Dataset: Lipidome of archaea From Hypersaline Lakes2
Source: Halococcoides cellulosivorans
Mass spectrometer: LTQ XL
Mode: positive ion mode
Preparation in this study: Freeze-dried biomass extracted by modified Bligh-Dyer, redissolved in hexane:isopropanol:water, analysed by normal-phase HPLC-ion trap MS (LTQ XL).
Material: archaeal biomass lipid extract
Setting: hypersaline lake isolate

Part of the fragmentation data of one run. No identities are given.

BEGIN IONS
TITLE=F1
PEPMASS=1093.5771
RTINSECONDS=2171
912.680 22
994.642 999
995.661 193
1073.382 28
1074.426 391
END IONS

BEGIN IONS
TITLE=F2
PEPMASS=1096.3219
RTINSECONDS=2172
951.814 94
952.795 54
954.074 53
994.500 179
995.642 658
996.726 943
997.760 999
998.913 109
1016.008 111
1074.847 69
1075.609 78
1076.342 641
1077.461 807
1078.485 132
END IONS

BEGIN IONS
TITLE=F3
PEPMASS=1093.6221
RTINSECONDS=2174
912.548 20
994.632 999
995.604 197
1074.396 424
1075.579 28
END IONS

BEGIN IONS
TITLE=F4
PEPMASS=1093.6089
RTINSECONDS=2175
912.568 23
994.567 999
995.595 183
1073.825 78
1074.517 333
END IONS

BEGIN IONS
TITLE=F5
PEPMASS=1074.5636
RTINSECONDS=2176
653.630 27
912.622 109
994.062 109
994.699 999
END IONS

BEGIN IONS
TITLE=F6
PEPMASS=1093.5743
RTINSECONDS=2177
994.726 999
995.701 177
1073.718 53
1074.480 342
1075.598 22
END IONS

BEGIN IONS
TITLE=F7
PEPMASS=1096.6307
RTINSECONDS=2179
951.905 64
995.094 142
995.806 518
996.876 805
997.789 999
998.672 547
999.887 435
1015.926 240
1017.040 82
1076.288 56
1076.904 185
1077.513 850
1078.666 294
1079.772 50
END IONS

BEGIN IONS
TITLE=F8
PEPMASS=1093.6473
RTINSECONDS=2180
912.487 24
994.707 999
995.682 185
1073.681 53
1074.404 401
1075.584 30
END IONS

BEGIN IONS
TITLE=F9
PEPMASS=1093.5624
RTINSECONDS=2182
994.585 999
995.649 167
1073.913 108
1074.534 310
END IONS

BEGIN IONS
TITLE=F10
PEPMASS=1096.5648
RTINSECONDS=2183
915.683 49
951.834 35
995.128 206
995.732 567
996.943 844
997.779 999
998.660 428
999.884 211
1015.990 184
1074.820 46
1075.737 42
1076.764 287
1077.530 938
1078.630 144
END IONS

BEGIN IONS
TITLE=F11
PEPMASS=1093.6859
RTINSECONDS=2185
912.657 24
994.634 999
995.650 214
1073.702 66
1074.425 400
1075.411 26
END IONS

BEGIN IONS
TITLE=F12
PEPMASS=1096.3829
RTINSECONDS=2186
951.747 86
952.862 56
994.682 196
995.647 718
996.737 649
997.671 999
998.653 149
999.898 41
1015.749 61
1074.197 70
1075.817 135
1076.551 378
1077.451 740
1078.647 77
END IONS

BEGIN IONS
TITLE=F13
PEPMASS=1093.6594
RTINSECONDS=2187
912.674 20
994.730 999
995.716 181
1073.676 58
1074.422 390
1075.578 25
END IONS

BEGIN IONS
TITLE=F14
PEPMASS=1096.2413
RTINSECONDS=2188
951.879 53
952.881 60
994.627 321
995.667 719
996.653 999
997.747 982
998.715 31
1000.029 62
1015.907 148
1074.702 64
1075.536 62
1076.481 933
1077.696 563
1078.793 54
END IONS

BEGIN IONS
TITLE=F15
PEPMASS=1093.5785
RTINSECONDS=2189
912.768 20
994.660 999
995.655 173
1073.654 69
1074.581 391
END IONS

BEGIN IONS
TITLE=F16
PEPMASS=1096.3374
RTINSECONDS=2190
951.748 34
952.881 29
994.875 182
995.891 642
996.742 480
997.648 999
998.708 129
999.842 47
1016.109 48
1074.233 65
1075.654 85
1076.588 433
1077.664 596
1078.935 39
END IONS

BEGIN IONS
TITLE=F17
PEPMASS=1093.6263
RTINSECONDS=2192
912.583 22
994.697 999
995.655 181
1073.729 65
1074.395 346
1075.495 20
END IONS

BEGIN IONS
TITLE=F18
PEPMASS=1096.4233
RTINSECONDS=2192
951.918 38
995.196 268
995.805 544
996.872 686
997.712 999
998.807 149
999.868 46
1015.817 99
1074.701 42
1075.764 112
1076.432 246
1077.382 756
1078.647 92
1093.942 29
END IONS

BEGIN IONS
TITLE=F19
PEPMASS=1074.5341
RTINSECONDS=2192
653.479 26
912.596 141
992.559 132
994.153 209
994.763 999
END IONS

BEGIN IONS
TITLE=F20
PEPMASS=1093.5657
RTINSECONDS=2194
912.497 22
994.635 999
995.656 179
1073.668 58
1074.469 382
END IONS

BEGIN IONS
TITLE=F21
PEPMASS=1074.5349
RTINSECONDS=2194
653.599 31
912.584 124
992.679 163
994.594 999
END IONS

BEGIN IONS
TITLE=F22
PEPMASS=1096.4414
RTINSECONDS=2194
951.896 41
952.894 52
994.675 126
995.647 661
996.735 444
997.670 999
998.706 156
999.985 73
1016.017 76
1074.461 64
1076.536 413
1077.508 724
1078.644 97
1094.068 28
END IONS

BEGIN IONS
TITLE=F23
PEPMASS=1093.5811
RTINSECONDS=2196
912.638 24
994.657 999
995.640 191
1073.411 38
1074.389 373
1075.600 20
END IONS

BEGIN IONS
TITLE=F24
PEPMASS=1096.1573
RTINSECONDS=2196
914.458 31
915.378 41
952.961 45
994.590 218
995.611 532
996.727 999
997.719 901
998.682 69
999.937 57
1015.941 75
1074.639 53
1075.894 256
1076.702 844
1077.569 336
END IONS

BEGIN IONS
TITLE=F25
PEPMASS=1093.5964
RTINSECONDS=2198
912.581 20
994.626 999
995.627 168
1073.854 73
1074.523 350
1075.546 24
END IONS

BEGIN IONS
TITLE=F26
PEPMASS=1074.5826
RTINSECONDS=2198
653.655 32
731.500 22
910.557 20
912.068 36
912.696 94
992.545 228
994.267 361
994.874 999
END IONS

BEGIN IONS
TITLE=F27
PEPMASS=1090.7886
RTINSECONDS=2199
943.501 247
992.306 397
993.327 200
994.279 336
999.899 366
1021.332 305
1022.711 180
1043.774 213
1072.351 492
1075.984 544
1080.890 270
1082.174 218
1088.018 999
1088.852 290
END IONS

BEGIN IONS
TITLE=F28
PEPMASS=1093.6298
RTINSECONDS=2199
912.528 21
994.619 999
995.605 237
1073.525 34
1074.543 453
END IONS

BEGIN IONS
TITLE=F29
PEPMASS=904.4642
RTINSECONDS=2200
603.582 22
807.729 999
824.361 104
825.320 28
886.047 22
886.985 47
887.629 808
END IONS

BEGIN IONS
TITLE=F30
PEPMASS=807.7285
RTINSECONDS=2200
211.211 341
225.212 89
339.325 300
357.344 761
373.403 730
435.452 125
453.325 50
491.736 39
509.408 162
527.512 663
653.118 380
653.725 999
733.661 548
789.709 276
END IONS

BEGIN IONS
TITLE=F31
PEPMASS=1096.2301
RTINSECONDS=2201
994.526 140
995.602 634
996.696 731
997.691 999
998.686 92
999.977 39
1015.945 65
1074.266 31
1075.141 73
1075.905 99
1076.556 505
1077.510 600
1078.579 47
1093.680 32
END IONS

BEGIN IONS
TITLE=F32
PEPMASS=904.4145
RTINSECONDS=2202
603.794 24
807.691 999
823.869 24
824.538 51
825.451 27
883.644 21
887.072 101
887.738 757
END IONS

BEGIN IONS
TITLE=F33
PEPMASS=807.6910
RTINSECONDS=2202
173.137 59
211.217 190
225.198 54
319.380 53
337.366 290
339.381 347
357.398 880
373.395 818
491.317 70
509.464 223
527.435 548
653.669 999
733.652 710
789.755 367
END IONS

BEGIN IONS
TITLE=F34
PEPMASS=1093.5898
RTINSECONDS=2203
912.645 23
994.518 999
995.658 255
1073.532 53
1074.472 408
1075.530 23
END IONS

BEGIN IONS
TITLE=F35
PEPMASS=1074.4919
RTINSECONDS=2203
653.562 30
731.604 42
910.634 23
911.525 41
912.562 107
992.624 548
994.059 322
994.838 999
1055.444 21
1072.003 24
END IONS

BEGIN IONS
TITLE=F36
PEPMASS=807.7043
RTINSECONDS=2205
183.204 51
197.140 44
210.958 173
339.166 219
355.298 61
373.321 539
435.323 167
491.527 93
509.493 191
527.381 611
635.377 38
653.530 999
733.764 534
789.651 216
END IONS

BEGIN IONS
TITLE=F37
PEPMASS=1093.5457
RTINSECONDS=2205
912.680 22
994.572 999
995.609 173
1073.367 23
1074.375 414
END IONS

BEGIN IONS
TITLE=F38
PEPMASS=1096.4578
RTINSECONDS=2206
799.454 28
915.532 30
995.068 96
995.736 536
996.872 543
997.694 999
998.723 201
999.912 69
1015.811 86
1021.657 31
1074.135 28
1076.571 209
1077.537 703
1078.742 65
END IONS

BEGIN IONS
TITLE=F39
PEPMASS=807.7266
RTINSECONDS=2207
173.001 44
183.162 56
197.218 44
211.116 186
339.324 247
373.314 535
435.448 81
453.319 41
509.580 121
527.542 370
635.520 43
653.581 999
733.591 599
789.613 153
END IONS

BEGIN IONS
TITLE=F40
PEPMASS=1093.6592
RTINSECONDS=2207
994.617 999
995.644 188
1073.720 77
1074.448 363
1075.565 32
END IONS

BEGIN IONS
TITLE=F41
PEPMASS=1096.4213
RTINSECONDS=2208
915.633 30
995.045 62
995.667 510
996.705 303
997.601 999
998.651 134
1000.064 52
1015.877 69
1021.529 32
1075.771 47
1076.878 300
1077.598 515
1078.747 34
1094.823 33
END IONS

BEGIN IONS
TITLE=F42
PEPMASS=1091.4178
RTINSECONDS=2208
794.408 34
912.613 29
953.532 42
954.762 32
992.509 47
994.095 124
994.715 999
1021.718 343
1022.675 155
1023.693 43
1072.117 24
1072.731 40
1073.997 24
1074.714 46
END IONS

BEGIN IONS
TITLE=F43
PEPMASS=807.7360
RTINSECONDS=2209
183.225 106
197.233 52
211.172 268
339.392 156
355.270 56
357.371 808
373.391 819
491.345 93
509.516 228
527.519 864
652.981 107
653.711 999
733.617 751
789.573 186
END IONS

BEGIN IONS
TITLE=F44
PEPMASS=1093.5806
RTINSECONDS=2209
912.558 24
994.546 999
995.646 200
1073.690 66
1074.543 345
END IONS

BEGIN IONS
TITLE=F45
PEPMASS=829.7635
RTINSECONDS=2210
457.465 133
549.462 37
675.816 999
755.841 24
773.803 57
774.749 26
811.873 102
827.711 32
END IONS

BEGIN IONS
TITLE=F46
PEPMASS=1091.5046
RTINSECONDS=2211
794.305 72
912.578 47
953.882 46
992.656 102
994.109 138
994.745 999
1021.654 211
1022.708 104
1023.673 26
1072.380 118
1074.588 72
END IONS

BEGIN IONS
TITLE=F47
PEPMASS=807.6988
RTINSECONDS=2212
173.164 49
183.126 47
197.029 71
211.084 213
357.252 500
373.350 921
435.346 147
453.374 70
509.436 251
527.503 679
635.557 49
653.518 999
733.667 669
789.637 204
END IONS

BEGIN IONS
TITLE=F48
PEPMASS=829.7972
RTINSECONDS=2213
457.485 111
549.516 41
675.787 999
755.798 55
773.826 52
811.889 127
END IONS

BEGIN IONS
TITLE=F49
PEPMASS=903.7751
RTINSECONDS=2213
249.107 272
603.695 999
604.657 222
605.597 283
631.441 302
733.865 285
807.590 346
869.754 362
883.019 245
883.767 985
884.714 544
885.826 780
886.842 411
887.795 513
END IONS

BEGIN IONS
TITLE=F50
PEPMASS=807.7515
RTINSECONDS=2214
169.151 72
196.852 43
211.145 263
339.323 495
357.373 420
373.431 722
435.430 102
453.472 98
509.440 217
527.490 545
635.936 41
653.548 999
733.658 606
789.733 187
END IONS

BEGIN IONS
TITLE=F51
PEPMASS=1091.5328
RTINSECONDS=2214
794.228 59
912.585 36
953.783 61
954.766 29
992.646 82
994.584 999
1021.701 250
1022.762 138
1023.625 42
1072.524 81
1074.038 30
1074.776 36
END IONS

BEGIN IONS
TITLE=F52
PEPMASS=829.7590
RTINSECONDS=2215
457.529 135
675.881 999
737.752 27
755.841 34
773.815 35
811.763 180
827.872 22
END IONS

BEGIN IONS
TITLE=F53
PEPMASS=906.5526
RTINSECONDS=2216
807.701 999
808.737 162
824.414 150
825.571 36
826.422 21
887.513 962
888.616 148
END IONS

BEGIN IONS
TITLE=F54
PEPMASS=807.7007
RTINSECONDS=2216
173.142 71
197.131 72
211.131 228
339.417 312
355.184 87
356.857 118
358.722 90
453.435 77
509.395 329
527.453 424
653.546 999
654.641 137
733.684 717
789.815 163
END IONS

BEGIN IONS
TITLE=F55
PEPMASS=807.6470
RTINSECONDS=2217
211.090 229
225.230 99
337.369 271
339.414 274
355.192 148
357.344 662
373.462 891
435.343 91
453.215 115
509.449 390
527.529 775
653.616 999
733.546 762
789.770 284
END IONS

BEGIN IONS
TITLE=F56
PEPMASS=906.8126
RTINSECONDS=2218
807.698 994
808.692 290
823.629 22
824.378 129
825.340 92
826.212 37
887.546 999
888.742 275
END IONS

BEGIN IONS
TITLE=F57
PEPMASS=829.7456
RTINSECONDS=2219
457.372 111
675.706 999
755.871 41
811.794 141
827.843 26
END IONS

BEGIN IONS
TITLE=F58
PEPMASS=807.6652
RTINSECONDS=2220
173.155 62
183.071 30
197.181 116
211.155 298
339.404 364
355.393 116
373.315 574
435.362 112
509.370 323
527.529 447
635.609 116
653.655 999
733.623 781
789.767 248
END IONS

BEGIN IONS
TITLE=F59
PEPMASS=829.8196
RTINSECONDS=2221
457.299 111
675.754 999
755.861 54
773.743 25
811.761 155
827.793 26
END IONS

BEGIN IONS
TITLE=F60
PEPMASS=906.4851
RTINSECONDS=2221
807.715 999
808.802 126
824.327 124
825.385 51
887.501 952
888.573 114
END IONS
